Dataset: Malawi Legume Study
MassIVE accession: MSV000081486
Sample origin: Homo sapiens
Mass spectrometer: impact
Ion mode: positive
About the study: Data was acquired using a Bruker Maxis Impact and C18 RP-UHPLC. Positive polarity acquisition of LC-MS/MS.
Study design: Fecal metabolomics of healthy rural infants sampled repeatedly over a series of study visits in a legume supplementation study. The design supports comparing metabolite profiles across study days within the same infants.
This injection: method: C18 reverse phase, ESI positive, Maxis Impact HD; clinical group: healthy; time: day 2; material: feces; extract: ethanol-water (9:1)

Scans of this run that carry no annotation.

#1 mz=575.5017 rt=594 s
101.0696 6
163.1463 5
170.0181 5
200.9526 4
209.1553 5
225.0776 6
226.9489 4
307.2660 6
336.9229 6
508.9485 5
509.2921 4
528.4216 6
543.8714 7
572.4772 11
573.3468 11
573.4221 11
573.4965 23
575.5031 100

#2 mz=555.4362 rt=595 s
264.2651 3
273.1791 17
278.2861 2
325.3141 3
327.2268 14
328.2343 5
410.2280 2
509.9176 3
534.5281 4
552.5765 5
552.6375 21
553.2201 2
553.2797 2
553.3151 3
553.3528 10
553.6381 3
553.8655 5
555.4357 100

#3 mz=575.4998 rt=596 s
197.1125 7
200.9541 8
252.2033 8
252.8455 9
255.0678 8
306.8904 6
336.9336 11
347.3018 10
409.0068 7
459.4306 7
472.3094 8
533.0260 9
538.9852 8
545.3510 10
573.3473 12
573.3945 14
573.5239 7
575.5019 100

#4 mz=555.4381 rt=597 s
273.1803 14
274.1849 2
299.1947 2
301.2152 1
327.2271 27
328.2035 1
328.2314 7
329.2310 1
551.6375 1
552.6390 3
553.3510 1
555.4370 100

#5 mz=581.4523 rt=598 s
76.0367 3
95.9737 4
158.8732 3
181.1019 3
294.2616 3
299.1945 46
300.2005 16
301.2009 5
327.2252 38
328.2300 20
342.7780 3
560.3683 3
578.6160 3
578.6664 6
579.2990 3
579.3560 6
579.6619 7
581.4509 100

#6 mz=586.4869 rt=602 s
123.0341 9
165.1668 8
208.1996 8
265.2799 8
268.1282 9
300.1996 16
327.1682 9
328.2289 16
329.2303 9
346.1961 9
582.8767 16
583.3841 9
583.4572 49
584.0517 9
584.4507 10
584.5644 10
584.6953 7
586.4841 100

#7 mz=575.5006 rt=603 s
121.0940 1
122.8795 1
123.0301 1
278.2826 1
281.2656 1
285.0008 2
299.1977 1
311.2156 2
333.2725 1
347.2925 3
453.1899 1
468.0061 1
540.5136 1
564.3270 2
573.3537 5
573.4473 3
573.5345 2
575.5002 100

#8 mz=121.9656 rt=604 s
81.0459 9
90.9349 5
98.9431 6
103.9491 6
121.9649 100

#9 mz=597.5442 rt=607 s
139.1115 22
153.0851 23
208.2139 29
213.0378 25
226.9553 65
240.1283 23
265.2535 31
283.2625 26
297.2799 44
298.2901 24
313.1042 23
341.2773 25
364.0983 25
459.3227 24
531.4340 100
531.4703 31
532.4354 41
595.4740 30

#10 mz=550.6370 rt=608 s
83.0102 1
121.1000 1
135.1145 1
158.9653 1
182.0767 1
219.0317 1
219.2142 1
297.2844 1
298.3480 8
299.3508 2
313.8631 2
327.2343 1
461.3071 1
464.2871 1
545.8025 1
548.5306 1
548.6108 1
550.6294 100

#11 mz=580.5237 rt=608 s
135.1160 5
161.1351 7
246.2302 6
263.2373 10
281.2423 6
281.8091 5
283.2596 13
297.2819 6
299.1974 15
301.2121 83
302.2150 15
303.2334 12
325.2115 100
326.2149 24
560.5366 6
577.5035 11
578.4850 7
578.6570 16

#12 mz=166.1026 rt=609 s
83.0615 6
84.0385 7
120.9566 4
122.0734 3
123.0755 4
124.0870 100
125.0906 7
126.0616 5
130.0596 4
136.0955 5
141.0627 4
148.0874 12

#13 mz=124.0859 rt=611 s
84.0481 1
124.0868 100

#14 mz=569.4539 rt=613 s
158.9602 5
226.9517 6
287.1209 5
287.2115 11
289.2042 7
311.2983 5
327.1940 7
327.2248 36
365.2042 6
486.9621 6
498.3877 5
509.3102 6
566.4876 7
567.2781 6
567.3441 6
567.4271 9
567.4898 10
569.4516 100

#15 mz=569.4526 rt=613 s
83.0083 5
142.9399 4
197.0743 4
226.9484 11
284.2924 8
287.1934 12
309.2400 4
326.7807 5
327.1838 6
327.2268 28
328.2337 8
430.9150 6
443.0480 5
566.4886 6
566.6602 5
567.2381 4
567.4722 5
569.4480 100

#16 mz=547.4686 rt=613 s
223.0984 8
270.2545 9
296.3243 14
297.3387 10
298.3465 58
299.3551 18
301.9400 8
321.1390 9
324.7493 11
364.3892 7
466.9674 7
479.0205 9
481.2108 8
505.3255 7
544.5051 9
545.2208 8
545.4536 8
547.4684 100

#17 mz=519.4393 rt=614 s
94.0662 7
180.0726 4
317.1634 4
352.9826 4
384.9689 4
465.0159 6
471.9526 5
479.2882 5
479.9509 5
483.7306 4
499.5017 7
516.2455 4
516.3571 23
516.7806 5
516.8470 5
517.2592 15
517.3615 18
519.4402 100

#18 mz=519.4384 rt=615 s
123.0381 2
124.0911 2
157.1201 3
180.1043 2
197.0264 2
226.9582 3
270.3167 2
298.3495 2
324.3946 3
348.9358 3
383.8980 2
425.2143 2
516.2889 2
516.3520 8
517.2971 2
517.3403 5
517.4548 2
519.4362 100

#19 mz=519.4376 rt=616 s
98.0676 3
124.9344 3
141.0526 3
216.8915 2
223.0954 3
249.1160 2
291.0795 3
317.2118 5
319.2671 3
349.1485 2
350.9955 2
455.9828 3
458.3229 3
516.3635 7
517.2294 4
517.2863 2
517.3448 9
519.4393 100

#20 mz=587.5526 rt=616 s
91.0565 6
111.1158 7
115.0767 7
135.1249 10
175.1517 12
195.1459 7
271.2378 9
283.2670 9
289.2512 7
303.2298 6
307.2634 21
450.0786 9
521.4607 10
585.1935 7
585.3132 7
585.4175 13
585.4895 100
587.5479 70

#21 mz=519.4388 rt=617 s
97.0626 2
124.0878 2
178.0665 3
226.9538 6
233.0109 4
253.0689 4
270.3181 3
286.9880 3
352.9621 3
381.0132 2
485.1433 4
506.8371 2
516.3201 3
516.3752 4
517.2783 6
517.3275 7
517.3688 6
519.4408 100

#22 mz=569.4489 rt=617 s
181.0878 6
226.9344 8
251.2575 6
264.2683 8
269.0983 5
274.1785 4
287.1918 25
299.1967 7
301.0956 5
301.2079 8
313.2108 29
327.2271 27
328.2252 10
430.9156 11
562.4816 5
566.5348 7
567.3439 9
569.4462 100

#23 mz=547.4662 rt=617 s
80.9502 7
153.1255 5
226.9513 7
243.8965 10
251.2198 5
266.2219 6
296.3388 5
298.3474 48
298.8132 10
345.2412 10
363.2653 7
384.2142 6
385.8735 5
411.0076 7
421.0055 7
483.2546 7
545.3829 9
547.4739 100

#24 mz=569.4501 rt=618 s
139.0891 3
226.9486 8
232.9022 2
232.9879 2
237.0797 2
287.1953 9
288.2039 3
294.9354 3
301.2106 5
313.2046 11
314.1335 2
314.2170 3
316.2367 2
327.2241 18
341.2473 3
362.9229 2
565.6987 2
569.4523 100

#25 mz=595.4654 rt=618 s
101.0734 3
158.9648 4
179.0698 3
226.9481 5
238.2469 3
273.1815 3
313.1653 3
313.2103 35
314.2128 6
327.2263 27
328.2308 11
341.2518 4
423.1488 5
504.9311 3
592.3690 3
592.5150 3
593.4512 3
595.4658 100

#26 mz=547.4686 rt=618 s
105.0772 4
198.1292 4
265.2544 4
266.2156 3
291.1613 3
291.2303 3
296.3339 8
297.0983 4
298.3472 11
331.1938 3
351.2845 5
381.1822 4
405.1962 5
453.8756 3
491.3143 4
545.3622 8
545.8863 8
547.4714 100

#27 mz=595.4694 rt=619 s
95.0824 3
101.0742 2
112.0881 2
240.0429 2
292.1212 2
310.3515 2
313.2099 28
314.2136 7
327.1759 2
327.2253 30
328.2300 4
329.2275 2
390.9502 3
562.9312 2
592.5740 2
592.6647 3
593.3669 3
595.4686 100

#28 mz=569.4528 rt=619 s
78.8731 5
81.0683 5
262.9983 5
287.1994 10
288.1926 6
301.2115 10
302.2155 5
311.1405 5
313.2151 5
314.2139 9
327.2274 23
328.2347 11
368.2639 7
566.5560 5
567.3145 5
567.4176 4
567.8620 5
569.4485 100

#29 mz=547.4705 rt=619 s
99.0820 5
143.1389 4
200.1211 4
217.2299 3
264.2726 4
268.2940 3
298.3468 42
299.3557 5
345.2176 4
429.2878 3
431.8568 4
481.2669 4
528.5284 3
544.5103 5
545.3654 11
545.4046 9
545.4589 16
547.4647 100

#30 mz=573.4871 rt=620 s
138.1304 6
191.0187 8
216.9311 5
282.1107 6
291.2277 5
302.2148 6
314.2175 5
315.2047 6
315.2271 14
328.2313 5
361.2316 7
365.2371 6
505.2120 5
528.3921 5
530.9806 7
570.4570 23
571.4846 25
573.4875 100
